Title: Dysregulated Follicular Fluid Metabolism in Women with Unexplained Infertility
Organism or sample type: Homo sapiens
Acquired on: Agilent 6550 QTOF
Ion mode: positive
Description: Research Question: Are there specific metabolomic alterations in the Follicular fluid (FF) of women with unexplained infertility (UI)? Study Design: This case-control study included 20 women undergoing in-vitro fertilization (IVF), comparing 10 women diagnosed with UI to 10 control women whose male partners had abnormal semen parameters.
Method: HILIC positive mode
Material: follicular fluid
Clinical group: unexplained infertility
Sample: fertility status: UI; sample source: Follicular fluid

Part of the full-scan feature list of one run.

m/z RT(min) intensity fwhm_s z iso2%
482.319 2.74 3.9e3 66 - -
132.100 2.74 3.5e3 32 - -
483.292 2.74 2.7e3 33 - -
718.425 2.74 2.4e3 42 - -
288.213 2.74 2.4e3 25 - -
528.266 2.78 6.0e3 25 1 -
776.506 2.78 4.5e3 25 1 -
970.808 2.78 3.9e3 19 - -
460.244 2.78 3.2e3 66 - -
512.498 2.85 3.0e3 174 - -
268.261 2.85 2.8e3 17 - -
578.273 2.85 2.4e3 16 - -
271.222 2.85 2.2e3 29 - -
896.711 2.85 2.2e3 16 - -
907.762 2.85 2.0e3 27 - -
881.746 2.90 6.4e3 73 1 -
576.276 2.90 5.7e3 58 - -
880.734 2.90 5.3e3 73 - -
877.715 2.90 4.4e3 68 - -
522.592 2.90 4.2e3 85 - -
371.322 2.90 4.1e3 59 - -
133.099 2.90 3.0e3 97 - -
905.745 2.90 2.9e3 63 - -
853.715 2.90 2.8e3 44 - -
855.730 2.90 2.5e3 41 - -
836.760 2.90 2.3e3 64 - -
776.569 2.95 4.7e3 47 1 -
691.397 2.95 4.6e3 84 - -
897.751 2.95 3.7e3 61 - -
774.562 2.95 3.3e3 20 - -
559.511 2.95 3.3e3 100 - -
115.053 3.01 4.3e3 95 - -
232.073 3.01 3.5e3 88 - -
186.220 3.01 2.7e3 153 - -
413.261 3.01 2.4e3 51 - -
284.170 3.01 2.4e3 23 - -
398.197 3.01 2.0e3 32 - -
343.292 3.06 6.4e3 37 - -
127.071 3.06 5.4e3 34 - -
250.080 3.06 4.8e3 89 - -
